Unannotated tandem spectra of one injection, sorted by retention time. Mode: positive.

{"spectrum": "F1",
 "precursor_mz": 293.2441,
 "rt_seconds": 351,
 "peakList": [[277.215,1000],[231.216,295],[160.133,266],[177.131,266],[161.130,254],[260.222,251],[278.217,238],[291.194,235],[106.074,226],[226.948,198]]}

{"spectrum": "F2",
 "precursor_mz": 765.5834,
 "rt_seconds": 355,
 "peakList": [[361.235,1000],[427.246,612],[367.226,572],[362.238,274],[307.200,166],[428.251,146],[429.249,126],[220.958,113],[298.817,86],[350.656,86]]}

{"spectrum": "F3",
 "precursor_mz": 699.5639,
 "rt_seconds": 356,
 "peakList": [[361.234,1000],[362.240,166],[427.243,161],[428.262,116],[307.232,107],[391.146,104],[339.289,92],[394.992,90],[337.214,88],[368.228,86]]}

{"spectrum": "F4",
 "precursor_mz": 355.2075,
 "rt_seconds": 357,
 "peakList": [[125.020,1000],[253.132,660],[353.213,386],[351.157,288],[297.106,279],[158.961,270],[188.090,260],[312.973,256],[213.045,251],[159.039,246]]}

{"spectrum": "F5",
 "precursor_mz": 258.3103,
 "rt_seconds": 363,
 "peakList": [[256.300,1000],[256.261,346],[113.994,260],[117.113,255],[181.078,243],[186.062,234],[188.024,234],[240.303,230],[149.128,221],[171.030,221]]}

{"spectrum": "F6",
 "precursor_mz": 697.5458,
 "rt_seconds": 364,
 "peakList": [[361.235,1000],[362.239,315],[427.241,198],[288.927,103],[358.233,102],[363.247,98],[307.224,87],[367.222,69],[311.296,64],[424.900,61]]}

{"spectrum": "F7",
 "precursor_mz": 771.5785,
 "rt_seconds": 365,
 "peakList": [[361.236,1000],[608.022,452],[536.027,435],[427.287,426],[702.863,391],[179.019,374],[398.988,374],[498.153,374],[556.314,374],[158.966,357]]}

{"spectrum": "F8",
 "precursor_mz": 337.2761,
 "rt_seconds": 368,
 "peakList": [[149.092,1000],[194.128,459],[263.161,304],[150.095,146],[275.202,137],[207.096,125],[121.062,116],[335.255,102],[279.232,95],[319.223,94]]}

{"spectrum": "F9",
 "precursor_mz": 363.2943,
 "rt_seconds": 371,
 "peakList": [[361.235,1000],[265.142,60],[286.310,44],[361.164,43],[285.153,35],[133.063,33],[263.169,33],[233.156,32],[301.218,32],[266.147,31]]}

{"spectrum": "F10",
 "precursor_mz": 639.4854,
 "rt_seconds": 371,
 "peakList": [[337.235,1000],[257.106,836],[301.191,747],[326.898,722],[245.101,709],[579.634,646],[215.085,608],[121.062,595],[532.186,595],[566.478,595]]}

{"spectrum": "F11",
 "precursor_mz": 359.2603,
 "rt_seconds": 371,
 "peakList": [[257.111,1000],[341.204,545],[245.113,364],[229.045,225],[279.153,225],[129.020,216],[258.110,216],[315.194,216],[136.033,212],[239.147,208]]}

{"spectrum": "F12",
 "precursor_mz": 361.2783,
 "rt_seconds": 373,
 "peakList": [[257.115,1000],[341.205,889],[245.113,708],[258.115,700],[359.219,663],[286.306,300],[181.053,243],[279.161,243],[67.025,235],[103.988,226]]}

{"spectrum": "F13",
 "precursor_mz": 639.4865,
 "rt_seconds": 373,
 "peakList": [[523.353,1000],[353.201,704],[622.601,690],[427.092,676],[111.039,648],[201.111,620],[287.138,620],[310.951,592],[324.245,592],[334.100,592]]}

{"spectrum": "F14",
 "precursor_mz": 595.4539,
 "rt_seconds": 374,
 "peakList": [[307.223,1000],[434.021,836],[112.048,776],[292.243,761],[422.345,717],[470.567,717],[243.120,702],[293.203,686],[327.939,686],[342.227,686]]}

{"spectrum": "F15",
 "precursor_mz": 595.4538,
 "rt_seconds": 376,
 "peakList": [[307.225,1000],[183.095,889],[497.993,790],[308.236,654],[164.929,642],[142.942,630],[486.867,605],[504.931,605],[209.148,568],[317.205,555]]}

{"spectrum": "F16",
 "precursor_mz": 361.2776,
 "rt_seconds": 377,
 "peakList": [[359.214,1000],[341.206,754],[217.083,392],[257.111,392],[103.985,354],[155.106,310],[265.142,287],[145.021,284],[251.983,246],[333.046,246]]}

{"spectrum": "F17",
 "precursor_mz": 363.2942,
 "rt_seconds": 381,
 "peakList": [[361.233,1000],[158.962,130],[217.142,90],[260.032,84],[360.249,84],[207.100,81],[227.046,79],[233.115,79],[329.256,73],[332.307,73]]}

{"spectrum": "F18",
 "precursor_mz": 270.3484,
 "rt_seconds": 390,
 "peakList": [[165.159,1000],[207.171,986],[195.082,772],[243.117,772],[146.106,728],[155.103,700],[193.175,672],[192.073,657],[135.125,615],[141.128,615]]}

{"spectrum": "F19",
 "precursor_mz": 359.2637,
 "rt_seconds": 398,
 "peakList": [[357.106,1000],[288.920,932],[95.101,772],[229.081,750],[321.228,704],[109.102,670],[273.879,670],[357.240,613],[335.043,579],[233.932,568]]}

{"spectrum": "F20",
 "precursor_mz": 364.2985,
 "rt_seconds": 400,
 "peakList": [[362.236,1000],[287.325,900],[158.965,713],[285.122,713],[209.133,637],[239.135,600],[246.289,550],[362.184,550],[252.805,537],[254.974,525]]}

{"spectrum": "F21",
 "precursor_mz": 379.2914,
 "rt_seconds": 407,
 "peakList": [[279.156,1000],[280.159,211],[261.149,139],[249.148,135],[250.153,87],[205.156,80],[194.127,71],[281.168,57],[182.091,55],[180.078,52]]}

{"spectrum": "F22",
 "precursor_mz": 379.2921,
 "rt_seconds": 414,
 "peakList": [[377.230,1000],[279.156,713],[223.131,215],[280.156,169],[261.146,155],[133.083,56],[235.131,49],[249.144,47],[277.139,47],[250.153,46]]}

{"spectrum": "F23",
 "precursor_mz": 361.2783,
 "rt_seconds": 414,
 "peakList": [[359.217,1000],[158.963,474],[174.937,395],[320.907,362],[274.238,322],[177.131,316],[117.072,296],[293.205,296],[295.116,283],[307.079,283]]}

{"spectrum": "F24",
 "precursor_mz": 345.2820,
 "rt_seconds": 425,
 "peakList": [[343.224,1000],[313.364,546],[302.737,472],[343.122,463],[145.098,454],[296.171,454],[249.208,416],[340.896,416],[149.131,398],[313.054,389]]}

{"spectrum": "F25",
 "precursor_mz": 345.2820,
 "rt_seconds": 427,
 "peakList": [[343.217,1000],[151.961,743],[267.156,577],[101.003,564],[222.206,564],[268.193,564],[281.099,551],[299.771,551],[154.033,487],[231.138,487]]}

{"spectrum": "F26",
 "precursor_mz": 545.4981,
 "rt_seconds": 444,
 "peakList": [[307.222,1000],[262.173,990],[428.761,826],[543.141,739],[267.051,631],[135.051,587],[315.845,554],[153.094,533],[498.509,522],[239.163,511]]}

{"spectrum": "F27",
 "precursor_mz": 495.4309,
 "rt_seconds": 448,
 "peakList": [[285.172,1000],[267.165,777],[303.183,688],[371.299,547],[266.196,270],[229.213,240],[362.800,238],[248.186,219],[380.302,211],[371.797,200]]}

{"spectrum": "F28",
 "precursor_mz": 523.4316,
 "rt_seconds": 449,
 "peakList": [[273.181,1000],[274.182,167],[275.185,46],[479.305,25],[88.016,20],[517.410,20],[293.244,19],[365.171,19],[482.381,19],[293.118,19]]}

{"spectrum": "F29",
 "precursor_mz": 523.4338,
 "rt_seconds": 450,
 "peakList": [[273.180,1000],[274.183,225],[275.186,75],[314.200,24],[498.504,17],[182.127,16],[194.136,16],[273.765,16],[257.200,15],[217.086,15]]}

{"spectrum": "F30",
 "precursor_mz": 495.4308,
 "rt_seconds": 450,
 "peakList": [[267.163,1000],[303.184,777],[285.172,763],[371.298,665],[362.293,509],[286.178,326],[229.214,318],[371.801,251],[380.301,242],[266.199,241]]}

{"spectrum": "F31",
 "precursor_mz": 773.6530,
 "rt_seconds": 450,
 "peakList": [[273.179,1000],[274.185,101],[523.375,99],[143.981,56],[746.058,52],[756.557,51],[276.187,49],[218.093,45],[299.044,45],[548.049,45]]}

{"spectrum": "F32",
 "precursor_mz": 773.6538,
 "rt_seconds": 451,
 "peakList": [[273.179,1000],[523.373,238],[274.184,101],[235.061,97],[291.210,89],[277.210,87],[534.145,87],[285.117,86],[312.185,86],[317.184,86]]}

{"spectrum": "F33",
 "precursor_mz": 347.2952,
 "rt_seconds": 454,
 "peakList": [[345.237,1000],[303.181,703],[267.164,646],[190.118,394],[286.172,394],[285.176,388],[273.178,360],[305.685,331],[329.223,314],[82.082,291]]}

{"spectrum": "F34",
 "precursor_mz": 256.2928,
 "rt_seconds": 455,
 "peakList": [[237.192,1000],[243.026,936],[137.097,871],[224.198,823],[236.984,807],[102.092,678],[241.146,678],[186.210,661],[254.222,661],[185.128,645]]}

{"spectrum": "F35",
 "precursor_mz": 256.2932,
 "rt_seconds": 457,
 "peakList": [[241.155,1000],[195.845,933],[165.994,883],[97.073,867],[107.088,833],[214.124,833],[123.114,800],[177.108,800],[241.214,800],[130.969,783]]}

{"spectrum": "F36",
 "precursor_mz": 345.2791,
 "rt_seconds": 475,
 "peakList": [[240.048,1000],[278.896,808],[147.999,789],[159.040,789],[334.197,750],[202.096,731],[216.914,731],[281.177,731],[303.788,712],[247.163,693]]}

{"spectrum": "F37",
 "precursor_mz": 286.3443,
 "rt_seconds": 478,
 "peakList": [[189.166,1000],[243.231,682],[109.105,489],[244.231,451],[190.164,363],[112.922,313],[253.224,313],[78.917,280],[99.079,280],[105.071,280]]}

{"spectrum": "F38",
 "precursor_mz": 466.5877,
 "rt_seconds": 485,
 "peakList": [[427.383,1000],[135.054,983],[330.323,914],[330.960,845],[337.902,845],[424.172,776],[371.216,759],[271.328,742],[319.190,725],[355.215,707]]}

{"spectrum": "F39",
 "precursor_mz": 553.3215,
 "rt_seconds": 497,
 "peakList": [[228.112,1000],[285.113,946],[480.831,910],[462.540,891],[213.950,837],[220.935,837],[226.950,837],[288.919,819],[420.193,801],[353.266,782]]}

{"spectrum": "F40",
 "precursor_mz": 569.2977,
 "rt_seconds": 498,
 "peakList": [[226.949,1000],[307.232,398],[430.923,384],[458.428,262],[291.859,248],[567.439,233],[227.955,228],[261.140,228],[430.229,223],[566.432,223]]}

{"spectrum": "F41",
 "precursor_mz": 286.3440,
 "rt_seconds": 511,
 "peakList": [[189.165,1000],[284.293,582],[161.131,520],[268.299,513],[207.176,473],[276.700,459],[132.985,370],[208.177,370],[147.118,356],[205.915,342]]}

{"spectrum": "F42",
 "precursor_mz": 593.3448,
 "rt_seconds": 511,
 "peakList": [[533.254,1000],[461.234,576],[474.234,398],[534.254,361],[446.207,356],[307.222,346],[460.228,319],[425.164,288],[548.276,277],[505.228,272]]}

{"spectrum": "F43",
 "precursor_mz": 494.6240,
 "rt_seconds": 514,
 "peakList": [[226.949,1000],[288.920,913],[362.933,815],[158.966,729],[296.185,729],[493.010,667],[139.152,630],[243.944,618],[492.489,618],[461.692,568]]}

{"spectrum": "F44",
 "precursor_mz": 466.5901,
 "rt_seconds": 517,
 "peakList": [[152.078,1000],[219.088,918],[193.195,885],[197.002,836],[242.286,803],[430.295,803],[427.164,787],[246.965,737],[161.131,721],[242.926,721]]}

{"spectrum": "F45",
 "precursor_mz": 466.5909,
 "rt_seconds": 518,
 "peakList": [[234.024,1000],[385.199,914],[316.248,896],[408.653,896],[464.231,879],[464.351,879],[376.300,845],[383.171,845],[394.838,810],[410.098,810]]}

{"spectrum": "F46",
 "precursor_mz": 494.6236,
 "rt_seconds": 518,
 "peakList": [[431.166,1000],[251.166,945],[435.241,778],[192.026,750],[226.949,750],[405.161,736],[360.237,709],[243.292,667],[407.266,625],[314.217,584]]}

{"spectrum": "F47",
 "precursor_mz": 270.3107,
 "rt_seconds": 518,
 "peakList": [[251.236,1000],[163.146,706],[107.087,647],[199.170,647],[231.145,647],[111.080,635],[187.836,612],[133.026,576],[210.200,529],[221.853,529]]}

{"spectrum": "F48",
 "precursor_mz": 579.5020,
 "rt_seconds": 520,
 "peakList": [[301.211,1000],[302.213,179],[303.210,49],[304.225,33],[577.864,32],[537.917,30],[122.902,30],[521.418,29],[532.192,29],[570.493,29]]}

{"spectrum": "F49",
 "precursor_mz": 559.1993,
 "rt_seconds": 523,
 "peakList": [[301.212,1000],[302.217,250],[303.213,81],[557.445,62],[356.917,50],[462.003,49],[305.099,47],[480.777,46],[258.273,45],[437.156,44]]}

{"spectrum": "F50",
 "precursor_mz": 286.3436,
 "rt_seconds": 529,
 "peakList": [[284.295,1000],[189.167,66],[207.174,63],[207.147,58],[113.059,42],[170.136,41],[214.220,40],[225.089,40],[268.300,40],[151.120,39]]}

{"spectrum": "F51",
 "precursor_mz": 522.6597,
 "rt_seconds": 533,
 "peakList": [[270.313,1000],[149.131,650],[519.317,625],[147.114,600],[481.821,588],[503.304,588],[121.885,563],[372.162,563],[195.121,550],[465.221,525]]}

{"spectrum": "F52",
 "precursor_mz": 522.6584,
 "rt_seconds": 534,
 "peakList": [[311.159,1000],[466.012,979],[270.319,936],[271.321,915],[371.092,915],[496.072,915],[514.856,894],[278.961,872],[516.139,872],[452.093,766]]}

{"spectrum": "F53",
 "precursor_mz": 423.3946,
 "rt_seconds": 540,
 "peakList": [[313.208,1000],[295.196,846],[220.927,707],[288.922,577],[257.245,553],[361.285,423],[326.223,415],[219.167,398],[332.221,390],[277.150,382]]}

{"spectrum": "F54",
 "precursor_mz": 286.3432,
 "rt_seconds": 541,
 "peakList": [[207.175,1000],[284.335,533],[284.295,511],[189.161,504],[105.069,409],[208.082,387],[109.107,365],[240.229,357],[207.033,350],[123.131,343]]}

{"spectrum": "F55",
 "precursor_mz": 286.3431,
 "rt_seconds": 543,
 "peakList": [[284.299,1000],[189.166,981],[183.087,686],[207.096,581],[254.224,571],[119.083,514],[151.116,505],[143.111,486],[243.137,466],[125.093,448]]}

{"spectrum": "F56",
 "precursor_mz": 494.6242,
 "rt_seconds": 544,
 "peakList": [[492.550,1000],[288.918,578],[270.309,506],[356.911,480],[226.952,422],[287.204,383],[197.967,338],[312.928,318],[446.972,318],[315.227,299]]}

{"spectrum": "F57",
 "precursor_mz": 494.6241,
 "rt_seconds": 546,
 "peakList": [[270.319,1000],[231.157,623],[226.958,598],[367.785,572],[487.829,572],[135.051,559],[492.353,559],[228.936,519],[394.273,519],[220.932,507]]}

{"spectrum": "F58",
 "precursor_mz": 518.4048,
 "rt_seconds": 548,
 "peakList": [[226.946,1000],[121.100,373],[263.250,366],[316.241,366],[251.119,331],[235.131,324],[347.178,324],[429.416,310],[381.879,303],[153.086,296]]}

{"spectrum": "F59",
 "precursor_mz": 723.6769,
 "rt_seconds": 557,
 "peakList": [[313.218,1000],[226.953,929],[719.478,732],[307.227,630],[687.567,591],[308.218,504],[721.471,465],[381.276,457],[314.219,449],[306.275,441]]}

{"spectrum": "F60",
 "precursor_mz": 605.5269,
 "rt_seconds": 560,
 "peakList": [[327.230,1000],[328.232,431],[226.959,139],[603.431,122],[269.714,112],[394.877,109],[362.014,101],[138.858,96],[301.217,96],[176.121,92]]}

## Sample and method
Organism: Cyanobacteria
Acquired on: maXis
Preparation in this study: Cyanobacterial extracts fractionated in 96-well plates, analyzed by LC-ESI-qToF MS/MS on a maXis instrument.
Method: LC-ESI-qToF MS/MS, maXis
Dataset: Cyanobacteria
Repository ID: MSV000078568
